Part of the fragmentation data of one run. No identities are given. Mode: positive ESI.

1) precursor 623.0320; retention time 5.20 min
m/z	norm. int.
623.0325	100
559.0208	4
558.0169	33
541.0081	8
540.0056	95
477.9886	39
475.9928	23
457.9810	8
455.9875	22
415.9735	14
413.9743	14
393.9722	19
353.9542	4
351.9615	9
331.9535	10
329.9580	5
289.9428	8
287.9463	5

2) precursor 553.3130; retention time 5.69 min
m/z	norm. int.
475.2952	11
421.2408	6
419.2330	34
385.1724	6
364.1732	29
363.1723	100
308.1084	6
307.1089	58
252.0498	10
251.0455	23

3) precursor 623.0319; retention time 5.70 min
m/z	norm. int.
623.0316	100
558.0167	34
541.0094	10
540.0056	96
478.9848	5
477.9890	37
475.9931	21
457.9829	6
455.9879	17
415.9725	13
413.9763	12
395.9696	4
393.9710	19
353.9537	5
352.9423	4
351.9599	8
331.9522	9
289.9422	5

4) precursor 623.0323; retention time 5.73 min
m/z	norm. int.
623.0325	92
559.0204	4
558.0176	39
541.0096	11
540.0074	100
478.9837	5
477.9895	38
475.9936	22
457.9823	5
455.9878	19
415.9732	13
413.9759	12
393.9699	21
373.9622	5
353.9572	6
352.9482	5
351.9601	8
331.9532	11
329.9572	4
291.9376	5
290.9286	4
289.9415	6

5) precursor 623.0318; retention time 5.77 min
m/z	norm. int.
623.0314	98
558.0170	34
541.0072	8
540.0061	100
478.9848	4
477.9895	36
475.9922	17
457.9840	7
455.9856	16
415.9715	13
413.9759	13
393.9696	19
353.9544	5
351.9605	8
331.9520	8
289.9416	6

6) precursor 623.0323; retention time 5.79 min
m/z	norm. int.
623.0320	96
559.0203	6
558.0172	38
541.0062	11
540.0051	100
477.9876	40
475.9932	19
457.9816	5
455.9853	18
415.9725	17
413.9770	14
395.9674	6
393.9703	19
353.9558	5
351.9577	9
331.9542	11
291.9402	5
289.9414	6
287.9446	4
269.9353	6

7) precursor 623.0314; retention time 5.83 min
m/z	norm. int.
623.0323	100
558.0158	38
541.0075	12
540.0048	97
478.9839	5
477.9886	37
475.9928	23
457.9832	5
455.9861	16
415.9736	12
413.9770	16
393.9716	18
373.9649	4
353.9531	8
351.9611	7
333.9505	5
331.9544	10
291.9395	5
289.9432	7
287.9460	5

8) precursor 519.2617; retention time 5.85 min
m/z	norm. int.
519.2623	100
517.3735	5
176.0663	5
107.9673	11

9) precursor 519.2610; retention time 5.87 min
m/z	norm. int.
519.2612	100
517.3550	6
226.1175	5
107.9666	6

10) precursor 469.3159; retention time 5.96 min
m/z	norm. int.
469.3138	100
325.1953	6
107.9684	7
105.0676	4

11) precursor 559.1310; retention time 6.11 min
m/z	norm. int.
559.1338	100
519.2635	12
225.0589	4
223.0632	6
176.0645	9
107.9673	4

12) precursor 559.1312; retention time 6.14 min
m/z	norm. int.
559.1313	100
524.2809	2
519.2643	3
357.0674	5
356.0708	4
355.0701	2
301.0623	4
300.0605	3
299.0652	3
286.0070	3
226.0515	3
225.0450	4
224.0676	2
223.0642	5
132.1081	2
107.9659	3

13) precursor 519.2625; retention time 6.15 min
m/z	norm. int.
519.2609	100
448.2215	3
344.9803	7
301.0513	3
300.0612	4
299.0650	11
167.0608	5
123.0411	3
107.9653	5

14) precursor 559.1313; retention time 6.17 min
m/z	norm. int.
559.1311	100
519.2615	2
358.0657	2
357.0697	6
356.0668	2
315.0737	1
305.0214	1
303.0605	1
302.0627	2
301.2126	3
301.0596	7
300.0679	2
299.0608	4
287.0063	3
286.0087	1
285.0114	2
229.0482	1
227.0399	4
225.0429	6
224.0643	4
223.0624	7
184.8844	1
107.9669	2
104.9902	2

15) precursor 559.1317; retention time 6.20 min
m/z	norm. int.
559.1317	100
557.3752	4
519.2665	6
356.0717	4
301.0631	4
287.0124	4
242.8479	4
224.0719	4
184.8880	5
137.0573	4
107.9653	4

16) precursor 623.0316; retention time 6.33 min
m/z	norm. int.
623.0312	100
558.0173	33
541.0116	10
540.0051	81
477.9899	32
475.9947	21
457.9810	7
455.9885	16
415.9743	10
413.9745	18
393.9691	15
351.9582	7
331.9537	11
289.9431	5

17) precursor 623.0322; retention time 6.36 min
m/z	norm. int.
623.0322	100
559.0159	4
558.0173	31
541.0084	9
540.0057	86
477.9893	38
475.9945	23
457.9880	7
455.9890	17
415.9768	12
413.9774	12
393.9692	20
351.9593	6
331.9517	7

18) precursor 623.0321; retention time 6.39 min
m/z	norm. int.
623.0317	97
558.0161	34
541.0072	11
540.0065	100
477.9881	37
475.9909	21
457.9796	6
455.9844	15
415.9711	13
413.9770	17
395.9670	4
393.9716	21
373.9680	4
353.9557	6
351.9587	7
331.9535	9
290.9283	6
289.9434	6

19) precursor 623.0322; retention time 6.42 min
m/z	norm. int.
623.0323	100
559.0199	5
558.0173	38
541.0084	9
540.0066	98
477.9894	37
475.9934	18
457.9818	6
455.9886	14
415.9706	16
413.9782	15
393.9708	16
352.9433	4
351.9599	7
333.9493	4
331.9536	12
289.9430	4

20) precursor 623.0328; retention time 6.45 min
m/z	norm. int.
623.0333	100
558.0166	33
541.0038	10
540.0057	81
477.9897	33
475.9933	20
457.9823	9
455.9869	19
415.9707	13
413.9757	14
411.9831	4
393.9704	18
373.9647	4
353.9573	5
351.9593	8
331.9520	11
289.9431	8

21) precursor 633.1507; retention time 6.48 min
m/z	norm. int.
633.1478	100
411.2331	3
361.0223	4
357.0701	16
356.0743	6
355.0637	7
301.0605	4
300.0671	7
299.0769	4
287.0117	5
286.0202	4
285.0077	8
283.0515	3
225.0398	4
224.0640	5
223.0647	13
196.9939	4
192.9442	4
167.0565	4
137.0603	3
107.9657	10

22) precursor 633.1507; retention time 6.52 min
m/z	norm. int.
633.1505	100
447.1169	1
431.0909	1
375.0825	2
374.0845	1
361.0265	3
360.0355	1
359.0258	2
358.0704	5
357.0682	10
356.0732	6
355.0666	5
302.0560	1
301.0611	3
300.0575	2
299.0610	6
287.0039	4
286.0147	2
285.0070	2
283.0469	1
227.0389	2
226.0405	2
225.0537	5
224.0622	4
223.0625	5
137.0557	1
107.9650	3
73.0476	1

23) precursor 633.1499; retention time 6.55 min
m/z	norm. int.
633.1503	100
431.0898	6
373.0926	5
361.0180	7
359.0321	6
358.0617	5
357.0677	12
356.0768	4
355.0726	9
301.0611	14
300.0615	12
299.0669	4
295.1543	4
285.0098	4
284.8118	4
237.1080	5
225.0639	5
224.0612	5
223.0649	11
176.0639	6
107.9671	11

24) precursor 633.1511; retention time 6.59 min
m/z	norm. int.
633.1499	100
631.4436	7
357.0689	10
355.0659	6
299.0652	6
298.0821	5
287.0066	7
285.0085	6
226.0409	5
224.0598	5
223.0648	15
197.0761	6
109.0649	5
107.9693	6
73.0471	5

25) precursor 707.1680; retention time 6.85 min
m/z	norm. int.
707.1674	100
551.3240	2
432.0950	2
431.0811	3
430.0871	3
374.0941	2
373.0969	2
361.0278	6
360.0290	5
359.0227	3
358.0687	2
357.0691	11
356.0687	4
355.0709	6
324.8080	2
301.0618	3
300.0681	2
299.0694	4
287.0024	3
286.0108	3
285.0086	4
281.0545	2
225.1027	2
225.0597	3
209.0775	3
196.9900	2

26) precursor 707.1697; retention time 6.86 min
m/z	norm. int.
707.1690	100
663.4537	3
608.4194	2
607.3848	3
551.3378	3
495.2645	3
431.0916	4
374.0908	2
373.1066	3
362.0319	2
361.0230	4
360.0309	4
359.0267	3
358.0669	2
357.0689	12
356.0706	4
355.0697	8
301.0581	6
299.0627	4
286.0076	3
285.0058	2
284.8133	3
225.0417	3
224.0662	3
223.0602	5
209.0823	2
148.9932	2
137.0567	2

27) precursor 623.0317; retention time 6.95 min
m/z	norm. int.
623.0321	100
558.0178	33
541.0085	9
540.0056	92
477.9895	35
475.9932	24
457.9819	5
455.9861	17
415.9726	11
413.9803	12
411.9820	4
393.9713	17
351.9624	6
331.9539	6
292.9256	4
289.9450	7
287.9455	4

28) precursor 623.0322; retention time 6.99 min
m/z	norm. int.
623.0301	100
558.0156	36
541.0073	8
540.0043	91
478.9877	7
477.9893	38
475.9926	21
457.9831	6
455.9897	18
415.9719	12
413.9768	11
393.9704	21
353.9538	4
351.9599	6
331.9521	6
329.9543	5
291.9384	6
289.9418	4

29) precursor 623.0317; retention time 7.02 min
m/z	norm. int.
623.0319	93
558.0156	35
541.0061	10
540.0052	100
478.9826	5
477.9882	30
475.9924	19
457.9841	6
455.9867	17
415.9737	16
413.9754	12
393.9711	21
351.9582	9
331.9529	9
289.9445	4

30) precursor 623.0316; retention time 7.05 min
m/z	norm. int.
623.0311	100
558.0183	28
541.0093	10
540.0051	92
477.9895	33
475.9928	18
457.9816	5
455.9847	13
415.9691	14
413.9748	8
393.9698	19
353.9570	4
351.9582	9
331.9521	9
291.9443	5
289.9434	6

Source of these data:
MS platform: impact HD
Run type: pooled QC
Project: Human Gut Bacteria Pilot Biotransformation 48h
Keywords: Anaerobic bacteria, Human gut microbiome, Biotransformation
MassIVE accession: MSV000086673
